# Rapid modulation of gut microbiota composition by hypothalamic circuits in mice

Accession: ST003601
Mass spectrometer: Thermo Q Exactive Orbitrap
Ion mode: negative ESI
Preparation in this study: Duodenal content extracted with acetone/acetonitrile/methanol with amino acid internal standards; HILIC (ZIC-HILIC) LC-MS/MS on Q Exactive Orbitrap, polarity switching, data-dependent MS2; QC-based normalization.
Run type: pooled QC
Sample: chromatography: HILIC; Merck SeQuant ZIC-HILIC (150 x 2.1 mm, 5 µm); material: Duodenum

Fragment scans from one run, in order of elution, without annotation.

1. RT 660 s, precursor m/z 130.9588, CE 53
M/Z | INTENSITY
:-: | :-:
75.422 | 0.521
85.067 | 0.636
87.046 | 0.535
91.993 | 1.000
94.493 | 0.520

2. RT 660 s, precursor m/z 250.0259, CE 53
M/Z | INTENSITY
:-: | :-:
79.958 | 1.000
80.957 | 0.106
124.009 | 0.178
125.013 | 0.095

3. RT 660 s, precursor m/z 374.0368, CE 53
M/Z | INTENSITY
:-: | :-:
79.958 | 1.000
124.009 | 0.396

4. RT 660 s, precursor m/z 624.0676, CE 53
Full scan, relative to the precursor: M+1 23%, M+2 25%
M/Z | INTENSITY
:-: | :-:
79.958 | 1.000
124.009 | 0.649

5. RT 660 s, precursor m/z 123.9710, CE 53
M/Z | INTENSITY
:-: | :-:
79.958 | 1.000

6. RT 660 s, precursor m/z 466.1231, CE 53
M/Z | INTENSITY
:-: | :-:
79.958 | 1.000
124.009 | 0.304

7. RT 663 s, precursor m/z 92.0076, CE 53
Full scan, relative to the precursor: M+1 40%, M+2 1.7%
M/Z | INTENSITY
:-: | :-:
51.522 | 1.000
63.575 | 0.837
74.278 | 0.862
75.062 | 0.873

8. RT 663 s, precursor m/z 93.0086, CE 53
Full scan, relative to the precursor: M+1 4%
M/Z | INTENSITY
:-: | :-:
62.090 | 0.471
65.015 | 0.919
93.010 | 1.000

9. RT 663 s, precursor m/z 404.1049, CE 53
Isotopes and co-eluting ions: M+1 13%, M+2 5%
M/Z | INTENSITY
:-: | :-:
61.988 | 1.000

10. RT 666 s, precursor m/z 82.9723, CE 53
M/Z | INTENSITY
:-: | :-:
65.957 | 0.551
66.959 | 1.000

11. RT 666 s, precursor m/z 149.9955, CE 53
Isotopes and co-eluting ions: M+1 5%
M/Z | INTENSITY
:-: | :-:
52.639 | 0.230
61.286 | 0.240
73.299 | 0.260
75.233 | 0.281
91.235 | 0.300
91.992 | 0.372
113.993 | 0.309
114.736 | 0.307
147.527 | 0.291
149.996 | 1.000

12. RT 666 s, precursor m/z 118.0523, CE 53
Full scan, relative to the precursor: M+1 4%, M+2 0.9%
M/Z | INTENSITY
:-: | :-:
72.009 | 0.503
74.025 | 1.000
118.052 | 0.344

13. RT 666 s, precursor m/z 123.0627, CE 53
M/Z | INTENSITY
:-: | :-:
75.013 | 0.509
76.970 | 0.041
77.029 | 1.000
79.958 | 0.130
91.993 | 0.089
94.982 | 0.043
123.063 | 0.360

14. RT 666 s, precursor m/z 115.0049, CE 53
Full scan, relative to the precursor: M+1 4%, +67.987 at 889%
M/Z | INTENSITY
:-: | :-:
71.014 | 1.000
82.584 | 0.157
84.500 | 0.154
88.068 | 0.146

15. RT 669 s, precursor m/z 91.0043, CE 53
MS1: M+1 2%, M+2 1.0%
M/Z | INTENSITY
:-: | :-:
50.547 | 0.745
65.406 | 1.000
72.421 | 1.000
72.964 | 0.831

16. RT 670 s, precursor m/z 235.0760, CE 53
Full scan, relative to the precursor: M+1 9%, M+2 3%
M/Z | INTENSITY
:-: | :-:
74.025 | 0.514
74.972 | 0.487
85.055 | 0.492
91.988 | 0.845
91.993 | 1.000
205.067 | 0.654

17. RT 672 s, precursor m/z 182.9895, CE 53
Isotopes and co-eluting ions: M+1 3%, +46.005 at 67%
M/Z | INTENSITY
:-: | :-:
68.996 | 1.000
112.987 | 0.240

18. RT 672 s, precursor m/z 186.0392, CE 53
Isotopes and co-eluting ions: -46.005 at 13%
M/Z | INTENSITY
:-: | :-:
55.174 | 0.384
74.025 | 0.615
86.687 | 0.490
91.992 | 0.662
118.052 | 1.000

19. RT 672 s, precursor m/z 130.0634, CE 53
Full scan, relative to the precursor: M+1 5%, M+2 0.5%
M/Z | INTENSITY
:-: | :-:
88.041 | 1.000

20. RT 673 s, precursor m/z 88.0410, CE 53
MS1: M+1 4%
M/Z | INTENSITY
:-: | :-:
52.533 | 0.013
63.876 | 0.014
88.041 | 1.000

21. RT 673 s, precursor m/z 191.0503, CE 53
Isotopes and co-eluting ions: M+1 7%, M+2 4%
M/Z | INTENSITY
:-: | :-:
87.926 | 0.327
91.991 | 0.668
102.950 | 0.474
113.074 | 1.000

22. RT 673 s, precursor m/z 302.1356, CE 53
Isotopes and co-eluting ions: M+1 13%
M/Z | INTENSITY
:-: | :-:
67.000 | 0.218
68.886 | 0.218
68.996 | 1.000
71.014 | 0.247
87.057 | 0.349
88.041 | 0.555
109.018 | 0.309
112.987 | 0.277
115.089 | 0.720
121.884 | 0.258
186.126 | 0.880
302.136 | 0.760

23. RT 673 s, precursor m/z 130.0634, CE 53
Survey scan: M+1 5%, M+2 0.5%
M/Z | INTENSITY
:-: | :-:
88.041 | 0.484
89.044 | 1.000

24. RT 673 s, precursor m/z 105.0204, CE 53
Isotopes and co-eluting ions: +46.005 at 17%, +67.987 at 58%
M/Z | INTENSITY
:-: | :-:
59.014 | 0.933
72.994 | 0.208
75.009 | 0.192
105.021 | 1.000

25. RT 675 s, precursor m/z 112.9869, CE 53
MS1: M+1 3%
M/Z | INTENSITY
:-: | :-:
68.996 | 1.000
112.987 | 0.041

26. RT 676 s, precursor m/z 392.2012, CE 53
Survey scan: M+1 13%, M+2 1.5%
M/Z | INTENSITY
:-: | :-:
88.041 | 1.000
130.064 | 0.089

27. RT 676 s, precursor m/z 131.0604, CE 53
M/Z | INTENSITY
:-: | :-:
88.041 | 0.573
89.039 | 0.133
89.044 | 1.000

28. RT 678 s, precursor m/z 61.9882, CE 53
M/Z | INTENSITY
:-: | :-:
61.988 | 1.000

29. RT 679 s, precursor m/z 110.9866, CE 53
M/Z | INTENSITY
:-: | :-:
78.959 | 1.000

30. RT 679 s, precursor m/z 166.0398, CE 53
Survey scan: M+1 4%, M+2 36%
M/Z | INTENSITY
:-: | :-:
88.041 | 1.000
91.989 | 0.127
130.064 | 0.096
130.988 | 0.086

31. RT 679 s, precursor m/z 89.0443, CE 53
M/Z | INTENSITY
:-: | :-:
70.583 | 0.357
71.014 | 1.000

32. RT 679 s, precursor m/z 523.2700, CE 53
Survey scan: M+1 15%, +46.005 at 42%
M/Z | INTENSITY
:-: | :-:
88.041 | 1.000
130.064 | 0.070
140.004 | 0.057
302.000 | 0.055
378.034 | 0.063

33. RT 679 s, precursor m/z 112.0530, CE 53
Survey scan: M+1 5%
M/Z | INTENSITY
:-: | :-:
68.996 | 0.106
78.959 | 1.000
84.109 | 0.101
97.029 | 0.186
112.053 | 0.672

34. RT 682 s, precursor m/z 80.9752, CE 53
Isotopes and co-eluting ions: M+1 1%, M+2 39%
M/Z | INTENSITY
:-: | :-:
80.917 | 1.000

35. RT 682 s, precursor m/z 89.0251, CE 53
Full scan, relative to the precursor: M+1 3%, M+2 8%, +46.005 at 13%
M/Z | INTENSITY
:-: | :-:
66.074 | 0.011
71.014 | 0.027
77.974 | 0.013
89.025 | 1.000

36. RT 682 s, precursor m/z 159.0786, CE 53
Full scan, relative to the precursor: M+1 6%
M/Z | INTENSITY
:-: | :-:
68.996 | 0.199
88.041 | 0.702
92.986 | 0.157
115.089 | 0.526
144.843 | 0.161
159.079 | 1.000

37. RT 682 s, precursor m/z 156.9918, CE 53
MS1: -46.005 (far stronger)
M/Z | INTENSITY
:-: | :-:
78.959 | 1.000
110.987 | 0.102

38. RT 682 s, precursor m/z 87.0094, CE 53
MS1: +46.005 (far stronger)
M/Z | INTENSITY
:-: | :-:
50.963 | 0.301
68.747 | 0.422
87.009 | 1.000

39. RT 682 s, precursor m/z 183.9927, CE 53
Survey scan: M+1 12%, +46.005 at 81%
M/Z | INTENSITY
:-: | :-:
57.030 | 0.064
68.996 | 1.000
69.999 | 0.446
90.098 | 0.071
91.992 | 0.131
112.987 | 0.146
113.990 | 0.113

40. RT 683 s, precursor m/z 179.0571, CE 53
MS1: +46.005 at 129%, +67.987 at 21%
M/Z | INTENSITY
:-: | :-:
59.014 | 0.161
71.898 | 0.056
78.959 | 1.000
84.992 | 0.113
91.990 | 0.078
110.987 | 0.141

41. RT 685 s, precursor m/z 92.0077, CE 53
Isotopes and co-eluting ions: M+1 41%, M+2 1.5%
M/Z | INTENSITY
:-: | :-:
63.983 | 0.937
66.443 | 1.000

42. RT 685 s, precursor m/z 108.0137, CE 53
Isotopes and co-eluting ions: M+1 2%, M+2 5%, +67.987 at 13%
M/Z | INTENSITY
:-: | :-:
63.962 | 1.000
64.970 | 0.052

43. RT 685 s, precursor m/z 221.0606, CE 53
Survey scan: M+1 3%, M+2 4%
M/Z | INTENSITY
:-: | :-:
56.114 | 0.325
68.996 | 1.000
78.285 | 0.342
91.655 | 0.377
97.042 | 0.662
101.495 | 0.324
121.245 | 0.404
137.243 | 0.507
143.084 | 0.508
144.484 | 0.371

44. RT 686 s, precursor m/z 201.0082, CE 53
M/Z | INTENSITY
:-: | :-:
51.919 | 0.077
59.014 | 0.235
64.975 | 0.075
80.966 | 1.000
91.991 | 0.125

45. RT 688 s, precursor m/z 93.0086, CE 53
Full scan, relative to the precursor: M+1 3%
M/Z | INTENSITY
:-: | :-:
56.992 | 0.370
65.015 | 0.613
78.957 | 0.429
93.010 | 1.000

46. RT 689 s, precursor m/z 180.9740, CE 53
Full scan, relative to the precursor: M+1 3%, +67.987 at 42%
M/Z | INTENSITY
:-: | :-:
68.996 | 0.124
73.881 | 0.042
78.087 | 0.045
84.991 | 0.080
91.991 | 0.096
99.092 | 0.051
112.987 | 1.000
147.941 | 0.050
164.043 | 0.045

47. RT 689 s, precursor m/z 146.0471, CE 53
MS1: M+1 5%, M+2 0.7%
M/Z | INTENSITY
:-: | :-:
86.087 | 0.114
102.058 | 0.438
103.061 | 1.000
129.040 | 0.762

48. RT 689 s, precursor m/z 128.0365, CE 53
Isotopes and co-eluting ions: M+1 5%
M/Z | INTENSITY
:-: | :-:
82.990 | 0.208
107.917 | 0.227
114.007 | 0.221
128.037 | 1.000

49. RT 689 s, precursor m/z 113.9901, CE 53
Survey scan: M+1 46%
M/Z | INTENSITY
:-: | :-:
59.036 | 0.446
68.996 | 0.554
69.999 | 0.824
91.992 | 1.000

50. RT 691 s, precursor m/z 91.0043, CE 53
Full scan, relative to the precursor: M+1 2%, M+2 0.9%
M/Z | INTENSITY
:-: | :-:
67.762 | 0.754
69.319 | 1.000
81.827 | 0.755

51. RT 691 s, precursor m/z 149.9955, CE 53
M/Z | INTENSITY
:-: | :-:
64.376 | 0.578
76.677 | 0.617
91.989 | 1.000
94.983 | 0.534
95.378 | 0.650
98.943 | 0.556
127.685 | 0.527

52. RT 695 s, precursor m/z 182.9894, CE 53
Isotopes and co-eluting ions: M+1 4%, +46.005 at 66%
M/Z | INTENSITY
:-: | :-:
68.996 | 1.000
112.987 | 0.240

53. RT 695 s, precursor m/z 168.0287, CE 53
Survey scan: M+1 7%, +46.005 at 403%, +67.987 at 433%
M/Z | INTENSITY
:-: | :-:
52.965 | 0.134
54.973 | 0.135
64.883 | 0.167
72.980 | 0.158
91.990 | 0.375
100.041 | 0.893
168.029 | 1.000

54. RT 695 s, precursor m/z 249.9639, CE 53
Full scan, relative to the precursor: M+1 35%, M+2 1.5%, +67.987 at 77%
M/Z | INTENSITY
:-: | :-:
52.495 | 0.187
57.447 | 0.201
60.742 | 0.208
85.496 | 0.286
87.254 | 0.269
96.855 | 0.236
101.725 | 0.280
107.341 | 0.285
112.987 | 1.000
113.990 | 0.816
114.764 | 0.306
156.321 | 0.262
213.393 | 0.331
236.457 | 0.258

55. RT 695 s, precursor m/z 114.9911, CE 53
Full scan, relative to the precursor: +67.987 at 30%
M/Z | INTENSITY
:-: | :-:
50.517 | 0.566
91.992 | 1.000
95.042 | 0.695

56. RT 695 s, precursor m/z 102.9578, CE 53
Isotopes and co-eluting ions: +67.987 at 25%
M/Z | INTENSITY
:-: | :-:
55.372 | 0.391
56.591 | 0.375
74.963 | 0.624
75.528 | 0.402
91.992 | 1.000

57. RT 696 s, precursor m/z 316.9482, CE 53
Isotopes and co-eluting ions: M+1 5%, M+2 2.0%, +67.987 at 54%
M/Z | INTENSITY
:-: | :-:
56.893 | 0.166
91.989 | 0.363
91.994 | 0.273
112.981 | 0.181
112.987 | 1.000
113.990 | 0.879
136.068 | 0.173
168.161 | 0.196
230.824 | 0.214
249.966 | 0.217

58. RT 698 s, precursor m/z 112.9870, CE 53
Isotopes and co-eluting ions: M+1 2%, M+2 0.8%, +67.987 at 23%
M/Z | INTENSITY
:-: | :-:
61.937 | 0.172
68.996 | 1.000
71.060 | 0.154
84.991 | 0.742
91.989 | 0.360
112.987 | 0.229

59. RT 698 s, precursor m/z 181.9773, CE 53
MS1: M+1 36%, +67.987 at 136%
M/Z | INTENSITY
:-: | :-:
68.996 | 0.366
91.991 | 1.000
95.133 | 0.149
108.875 | 0.140
112.987 | 0.245
113.990 | 0.495

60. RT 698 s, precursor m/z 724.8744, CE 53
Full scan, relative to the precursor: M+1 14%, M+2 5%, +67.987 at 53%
M/Z | INTENSITY
:-: | :-:
84.991 | 0.054
91.992 | 0.088
112.987 | 1.000
452.921 | 0.134
520.912 | 0.070
588.898 | 0.140

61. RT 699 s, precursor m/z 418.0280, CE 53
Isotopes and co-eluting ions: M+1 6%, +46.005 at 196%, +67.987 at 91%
M/Z | INTENSITY
:-: | :-:
56.939 | 0.214
91.992 | 1.000
100.005 | 0.337
100.041 | 0.304
128.037 | 0.738
150.017 | 0.326
167.045 | 0.406
181.991 | 0.377
416.462 | 0.305
418.029 | 0.604

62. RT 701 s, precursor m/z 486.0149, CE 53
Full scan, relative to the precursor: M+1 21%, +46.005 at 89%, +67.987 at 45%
M/Z | INTENSITY
:-: | :-:
91.989 | 1.000
91.993 | 0.627
126.150 | 0.475
199.017 | 0.533
374.281 | 0.586
477.001 | 0.550

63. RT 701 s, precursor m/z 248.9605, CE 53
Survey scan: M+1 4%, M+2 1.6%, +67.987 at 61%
M/Z | INTENSITY
:-: | :-:
68.996 | 0.525
91.990 | 1.000
112.987 | 0.270
120.156 | 0.251
195.997 | 0.252
245.994 | 0.294

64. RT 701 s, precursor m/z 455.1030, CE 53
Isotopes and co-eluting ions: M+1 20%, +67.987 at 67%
M/Z | INTENSITY
:-: | :-:
59.014 | 0.297
91.991 | 1.000
109.998 | 0.169
112.987 | 0.474
113.101 | 0.129
114.144 | 0.139
295.818 | 0.155
333.093 | 0.138
343.789 | 0.137
411.358 | 0.153

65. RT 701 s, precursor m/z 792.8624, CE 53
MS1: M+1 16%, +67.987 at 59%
M/Z | INTENSITY
:-: | :-:
84.991 | 0.055
91.994 | 0.138
112.987 | 1.000
131.883 | 0.055
244.046 | 0.062
281.234 | 0.063
343.917 | 0.066
520.908 | 0.086
621.880 | 0.058

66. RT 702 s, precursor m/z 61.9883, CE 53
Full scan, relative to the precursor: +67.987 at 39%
M/Z | INTENSITY
:-: | :-:
61.988 | 1.000

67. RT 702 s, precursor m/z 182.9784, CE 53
M/Z | INTENSITY
:-: | :-:
68.996 | 1.000
112.987 | 0.257

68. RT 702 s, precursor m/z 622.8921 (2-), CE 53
M/Z | INTENSITY
:-: | :-:
91.990 | 0.398
91.995 | 0.184
108.397 | 0.099
112.987 | 1.000
114.112 | 0.086
155.101 | 0.093
158.801 | 0.105
189.634 | 0.099
258.385 | 0.098
381.273 | 0.100
588.900 | 0.126
719.365 | 0.122

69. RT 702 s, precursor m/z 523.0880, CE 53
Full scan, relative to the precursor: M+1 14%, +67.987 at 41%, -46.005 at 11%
M/Z | INTENSITY
:-: | :-:
57.025 | 0.126
91.989 | 0.312
91.994 | 0.382
112.987 | 1.000
359.112 | 0.185
457.496 | 0.177

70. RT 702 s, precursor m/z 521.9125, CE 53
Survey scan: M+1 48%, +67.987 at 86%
M/Z | INTENSITY
:-: | :-:
52.013 | 0.156
91.991 | 0.929
112.987 | 1.000
248.961 | 0.288
282.214 | 0.205
307.267 | 0.218
385.941 | 0.445

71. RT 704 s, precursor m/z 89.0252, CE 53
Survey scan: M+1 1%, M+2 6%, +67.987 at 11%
M/Z | INTENSITY
:-: | :-:
50.509 | 0.017
58.694 | 0.022
61.281 | 0.021
64.670 | 0.020
71.875 | 0.022
78.557 | 0.020
89.025 | 1.000

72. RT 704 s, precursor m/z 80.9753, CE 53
M/Z | INTENSITY
:-: | :-:
58.226 | 1.000

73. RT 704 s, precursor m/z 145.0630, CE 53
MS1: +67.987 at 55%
M/Z | INTENSITY
:-: | :-:
63.710 | 0.369
106.390 | 0.472
127.053 | 0.487
131.777 | 0.475
145.063 | 1.000

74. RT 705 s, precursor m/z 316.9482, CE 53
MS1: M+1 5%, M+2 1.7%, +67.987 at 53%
M/Z | INTENSITY
:-: | :-:
60.986 | 0.672
73.997 | 0.882
91.988 | 0.874
91.993 | 0.846
113.087 | 0.852
125.018 | 1.000
206.810 | 0.826

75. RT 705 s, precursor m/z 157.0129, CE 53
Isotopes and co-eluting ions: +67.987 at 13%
M/Z | INTENSITY
:-: | :-:
50.863 | 0.159
61.363 | 0.187
68.983 | 0.233
78.335 | 0.203
78.959 | 0.424
83.560 | 0.229
89.025 | 1.000
91.294 | 0.222
106.286 | 0.227
111.747 | 0.199
123.464 | 0.231

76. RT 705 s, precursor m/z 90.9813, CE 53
M/Z | INTENSITY
:-: | :-:
62.241 | 0.965
64.665 | 0.944
81.467 | 1.000

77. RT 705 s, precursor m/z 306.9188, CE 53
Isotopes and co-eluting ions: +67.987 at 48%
M/Z | INTENSITY
:-: | :-:
91.989 | 1.000
102.958 | 0.785
160.933 | 0.418
228.182 | 0.462

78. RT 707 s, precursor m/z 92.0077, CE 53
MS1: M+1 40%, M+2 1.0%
M/Z | INTENSITY
:-: | :-:
58.793 | 0.858
60.217 | 0.952
60.802 | 0.937
79.533 | 1.000

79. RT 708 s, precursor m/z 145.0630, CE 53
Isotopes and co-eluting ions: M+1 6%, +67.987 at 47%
M/Z | INTENSITY
:-: | :-:
70.901 | 0.297
75.059 | 0.317
91.990 | 0.508
102.057 | 1.000
128.037 | 0.622
128.056 | 0.558

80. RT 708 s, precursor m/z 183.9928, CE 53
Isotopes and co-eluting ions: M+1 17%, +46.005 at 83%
M/Z | INTENSITY
:-: | :-:
68.996 | 1.000
69.999 | 0.516
84.054 | 0.082
91.991 | 0.365
113.990 | 0.213
131.897 | 0.090

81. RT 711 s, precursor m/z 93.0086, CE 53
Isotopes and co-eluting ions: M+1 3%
M/Z | INTENSITY
:-: | :-:
51.930 | 0.441
61.932 | 0.533
86.068 | 0.646
93.010 | 1.000

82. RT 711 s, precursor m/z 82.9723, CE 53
M/Z | INTENSITY
:-: | :-:
63.311 | 0.936
79.002 | 1.000

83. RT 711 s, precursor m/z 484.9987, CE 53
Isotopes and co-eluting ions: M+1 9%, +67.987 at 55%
M/Z | INTENSITY
:-: | :-:
74.025 | 0.220
76.901 | 0.113
91.990 | 0.153
112.987 | 0.195
117.856 | 0.136
127.053 | 0.319
128.037 | 0.127
128.912 | 0.119
145.063 | 1.000
167.045 | 0.199
282.785 | 0.133
286.706 | 0.166
340.676 | 0.159
475.941 | 0.143

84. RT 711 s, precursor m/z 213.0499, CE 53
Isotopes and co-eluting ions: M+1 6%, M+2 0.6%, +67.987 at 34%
M/Z | INTENSITY
:-: | :-:
58.942 | 0.284
59.937 | 0.293
63.028 | 0.252
63.061 | 0.312
91.991 | 0.631
102.057 | 0.437
146.067 | 1.000
196.104 | 0.333

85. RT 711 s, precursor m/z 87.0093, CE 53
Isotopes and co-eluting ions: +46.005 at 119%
M/Z | INTENSITY
:-: | :-:
50.873 | 0.737
51.689 | 0.861
51.936 | 1.000
57.666 | 0.834
60.670 | 0.908

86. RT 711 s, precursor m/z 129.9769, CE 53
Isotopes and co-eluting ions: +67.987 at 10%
M/Z | INTENSITY
:-: | :-:
61.988 | 1.000
88.041 | 0.084
91.992 | 0.042

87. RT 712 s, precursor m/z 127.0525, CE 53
M/Z | INTENSITY
:-: | :-:
59.014 | 0.238
74.907 | 0.230
82.947 | 1.000
91.991 | 0.551
124.155 | 0.263
127.053 | 0.268

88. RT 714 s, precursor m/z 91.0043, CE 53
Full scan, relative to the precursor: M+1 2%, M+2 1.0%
M/Z | INTENSITY
:-: | :-:
51.546 | 0.909
51.859 | 0.821
54.568 | 0.729
57.101 | 0.767
66.325 | 1.000
68.641 | 0.888
73.651 | 0.796
85.167 | 0.788

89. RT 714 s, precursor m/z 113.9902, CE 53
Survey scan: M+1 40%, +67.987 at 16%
M/Z | INTENSITY
:-: | :-:
62.930 | 0.708
68.996 | 1.000
69.999 | 0.823
91.993 | 0.756

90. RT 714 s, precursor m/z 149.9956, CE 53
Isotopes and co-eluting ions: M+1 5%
M/Z | INTENSITY
:-: | :-:
63.962 | 1.000
91.990 | 0.646
106.006 | 0.414
149.996 | 0.564

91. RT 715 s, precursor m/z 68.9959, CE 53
M/Z | INTENSITY
:-: | :-:
64.037 | 1.000
